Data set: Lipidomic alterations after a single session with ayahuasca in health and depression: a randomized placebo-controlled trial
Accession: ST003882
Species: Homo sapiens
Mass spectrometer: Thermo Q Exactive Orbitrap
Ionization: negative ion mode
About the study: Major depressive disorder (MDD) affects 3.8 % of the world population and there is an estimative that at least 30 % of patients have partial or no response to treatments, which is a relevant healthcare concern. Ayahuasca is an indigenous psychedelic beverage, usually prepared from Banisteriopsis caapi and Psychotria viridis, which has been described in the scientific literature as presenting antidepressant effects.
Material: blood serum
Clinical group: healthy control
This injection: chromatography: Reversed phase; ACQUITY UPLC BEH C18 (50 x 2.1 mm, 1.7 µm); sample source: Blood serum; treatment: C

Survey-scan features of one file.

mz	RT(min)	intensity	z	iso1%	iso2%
173.0091	0.09	6.4e4	-	-	-
243.0873	0.10	1.5e5	-	-	-
194.9279	0.10	1.1e5	-	-	-
283.9706	0.10	8.9e4	-	-	-
426.0531	0.10	7.2e4	-	-	-
287.1136	0.12	1.1e5	-	-	-
249.0613	0.12	8.7e4	-	-	-
223.0284	0.12	8.4e4	-	-	-
287.1500	0.12	7.2e4	-	-	-
260.9128	0.12	7.0e4	-	-	-
138.9706	0.13	1.2e5	-	-	-
229.0716	0.13	9.8e4	-	-	-
325.3113	0.13	9.8e4	-	-	-
113.0244	0.13	9.2e4	-	-	-
371.1707	0.13	8.8e4	-	-	-
117.0557	0.13	7.1e4	-	-	-
408.8691	0.14	2.1e5	-	-	-
579.5348	0.14	1.3e5	-	-	-
155.1077	0.14	1.1e5	-	-	-
330.8416	0.14	1.1e5	-	-	-
126.9956	0.14	1.0e5	-	-	-
339.3264	0.14	8.4e4	-	-	-
340.9303	0.15	3.9e5	-	-	-
330.8921	0.15	3.1e5	-	-	-
208.9447	0.15	2.7e5	-	-	-
174.9374	0.15	2.6e5	-	-	-
191.0197	0.15	2.2e5	-	-	-
216.9093	0.15	2.1e5	-	-	-
418.9075	0.15	1.8e5	-	-	-
234.9137	0.15	1.5e5	-	-	-
504.8568	0.15	1.2e5	-	-	-
379.0545	0.15	1.2e5	-	-	-
253.1444	0.15	1.1e5	-	-	-
233.0300	0.15	1.0e5	-	-	-
131.0349	0.15	9.2e4	-	-	-
272.9223	0.15	9.2e4	-	-	-
275.0775	0.15	9.0e4	-	-	-
235.0821	0.15	8.7e4	-	-	-
514.1676	0.15	8.3e4	-	-	-
142.0119	0.15	6.7e4	-	-	-
125.9000	0.17	2.6e5	-	-	-
163.0247	0.17	2.3e5	-	-	-
262.9532	0.17	1.5e5	-	-	-
205.0353	0.17	1.5e5	-	-	-
108.9964	0.17	9.8e4	-	-	-
271.9250	0.17	8.5e4	-	-	-
357.1916	0.17	6.8e4	-	-	-
412.8399	0.18	1.7e5	-	-	-
312.8903	0.18	7.8e4	-	-	-
503.0303	0.19	1.0e5	-	-	-
223.7983	0.20	2.0e5	-	-	-
311.2953	0.20	1.1e5	-	-	-
225.7957	0.20	1.0e5	-	-	-
112.0015	0.20	7.5e4	-	-	-
364.9851	0.20	7.3e4	-	-	-
364.8768	0.20	6.9e4	-	-	-
312.7309	0.20	6.3e4	-	-	-
147.9465	0.21	8.2e4	-	-	-
373.1502	0.21	6.4e4	-	-	-
127.8973	0.22	1.3e5	-	-	-
140.9861	0.22	1.1e5	-	-	-
327.2537	0.22	9.5e4	-	-	-
369.8820	0.22	8.6e4	-	-	-
389.1813	0.22	8.0e4	-	-	-
817.5781	0.24	1.1e5	-	-	-
214.8326	0.25	1.6e5	-	-	-
165.0406	0.25	9.8e4	-	-	-
197.0818	0.25	7.7e4	-	-	-
149.0606	0.25	6.7e4	-	-	-
199.0068	0.26	8.7e4	-	-	-
334.8634	0.27	1.1e5	-	-	-
192.9112	0.28	9.9e4	-	-	-
175.9540	0.28	9.3e4	-	-	-
416.8675	0.28	6.9e4	-	-	-
505.0275	0.28	6.9e4	-	-	-
426.8525	0.30	3.0e5	-	-	-
212.8347	0.30	1.6e5	-	-	-
142.0120	0.30	7.6e4	-	-	-
259.9160	0.30	6.7e4	-	-	-
552.7661	0.31	1.7e5	-	-	-
350.8604	0.31	1.1e5	-	-	-
127.0765	0.31	8.2e4	-	-	-
431.9910	0.31	7.9e4	-	-	-
390.9133	0.31	6.8e4	-	-	-
632.7713	0.31	6.5e4	-	-	-
504.8302	0.32	1.1e5	-	-	-
250.9351	0.32	9.9e4	-	-	-
178.0954	0.32	9.7e4	-	-	-
145.0869	0.32	7.2e4	-	-	-
406.9361	0.33	3.3e5	1	27	61
136.8916	0.33	1.1e5	-	-	-
229.1081	0.33	1.1e5	-	-	-
388.8793	0.33	1.0e5	-	-	-
353.8565	0.33	8.5e4	-	-	-
410.8175	0.33	8.4e4	-	-	-
358.9514	0.35	3.1e5	1	25	44
272.8833	0.35	2.9e5	-	-	-
630.7435	0.35	2.1e5	-	-	-
492.8482	0.35	1.9e5	-	-	-
316.8860	0.35	1.3e5	-	-	-
568.8281	0.35	1.1e5	-	-	-
276.9684	0.35	1.0e5	-	-	-
357.1916	0.35	9.6e4	-	-	-
255.1237	0.35	8.4e4	-	-	-
676.7973	0.35	8.0e4	-	-	-
433.8321	0.35	7.7e4	-	-	-
203.0235	0.35	7.5e4	-	-	-
273.8832	0.35	7.2e4	-	-	-
392.8504	0.35	6.7e4	-	-	-
401.2174	0.35	6.6e4	-	-	-
611.7895	0.35	6.5e4	-	-	-
413.8733	0.36	2.6e5	-	-	-
502.8332	0.36	2.1e5	1	49	-
427.8521	0.36	1.1e5	-	-	-
329.1605	0.36	8.4e4	-	-	-
468.3076	0.36	8.1e4	-	-	-
510.8098	0.37	2.9e5	-	-	-
600.8183	0.37	1.0e5	-	-	-
491.8505	0.37	9.3e4	-	-	-
375.1658	0.37	7.7e4	-	-	-
112.0015	0.37	7.3e4	-	-	-
248.0799	0.38	1.2e5	-	-	-
298.9658	0.38	1.2e5	-	-	-
396.8606	0.38	1.1e5	-	-	-
370.9227	0.38	8.5e4	-	-	-
592.8151	0.38	7.0e4	-	-	-
572.8052	0.39	2.2e5	-	-	-
117.0558	0.39	7.7e4	-	-	-
376.9439	0.40	1.9e5	-	-	-
125.9000	0.40	1.9e5	-	-	-
598.8207	0.40	1.5e5	-	-	-
313.1295	0.40	7.5e4	-	-	-
413.8237	0.42	1.3e5	-	-	-
472.8415	0.42	1.1e5	-	-	-
227.0924	0.42	8.2e4	-	-	-
233.0662	0.42	7.2e4	-	-	-
314.8733	0.42	6.9e4	-	-	-
625.8399	0.43	1.2e5	-	-	-
436.8583	0.43	1.0e5	-	-	-
378.9403	0.43	1.0e5	-	-	-
377.0034	0.43	7.7e4	-	-	-
118.0411	0.43	6.5e4	-	-	-
236.9530	0.44	3.2e5	1	28	-
237.9502	0.44	2.8e5	-	-	-
551.7685	0.44	2.1e5	-	-	-
230.9346	0.44	1.6e5	-	-	-
315.9351	0.44	1.6e5	-	-	-
296.9197	0.44	1.2e5	-	-	-
484.9131	0.44	1.2e5	-	-	-
203.0924	0.44	7.8e4	-	-	-
343.1760	0.44	7.4e4	-	-	-
283.1914	0.44	7.3e4	-	-	-
490.8512	0.45	3.4e5	-	-	-
127.0764	0.45	7.8e4	-	-	-
808.6453	0.45	6.9e4	-	-	-
143.0348	0.45	6.7e4	-	-	-
165.0407	0.45	6.7e4	-	-	-
149.0607	0.45	6.3e4	-	-	-
494.8277	0.46	1.4e5	-	-	-
327.2538	0.46	6.6e4	-	-	-
353.9485	0.48	8.7e4	-	-	-
547.8628	0.49	3.0e5	1	31	25
688.7128	0.49	2.0e5	1	43	-
519.2399	0.49	1.7e5	-	-	-
394.8632	0.49	1.7e5	-	-	-
450.8432	0.49	1.4e5	-	-	-
402.9951	0.49	1.0e5	-	-	-
632.7715	0.49	9.3e4	-	-	-
329.1604	0.49	7.9e4	-	-	-
379.0546	0.49	7.8e4	-	-	-
289.1293	0.49	7.8e4	-	-	-
401.2177	0.49	7.1e4	-	-	-
387.2025	0.49	6.7e4	-	-	-
131.0614	0.49	6.2e4	-	-	-
628.7462	0.50	3.7e5	-	-	-
509.8121	0.50	3.3e5	-	-	-
188.8974	0.50	3.1e5	-	-	-
451.8748	0.50	2.8e5	-	-	-
610.7895	0.50	1.5e5	-	-	-
550.8595	0.50	1.3e5	-	-	-
294.8957	0.50	9.6e4	-	-	-
312.9064	0.50	9.0e4	-	-	-
297.9172	0.50	8.9e4	-	-	-
453.8717	0.50	8.2e4	-	-	-
192.9586	0.50	7.7e4	-	-	-
570.8258	0.50	7.5e4	-	-	-
385.9704	0.51	2.4e5	-	-	-
356.9760	0.51	1.4e5	-	-	-
766.6900	0.51	1.4e5	-	-	-
414.8211	0.51	8.4e4	-	-	-
259.0822	0.51	7.2e4	-	-	-
229.1080	0.51	6.7e4	-	-	-
452.8731	0.53	1.5e5	-	-	-
415.2334	0.53	8.0e4	-	-	-
382.0294	0.54	1.1e5	-	-	-
229.0715	0.54	7.8e4	-	-	-
472.8821	0.54	7.4e4	-	-	-
433.9548	0.55	2.1e5	-	-	-
458.0099	0.55	2.0e5	-	-	-
381.0323	0.55	1.7e5	-	-	-
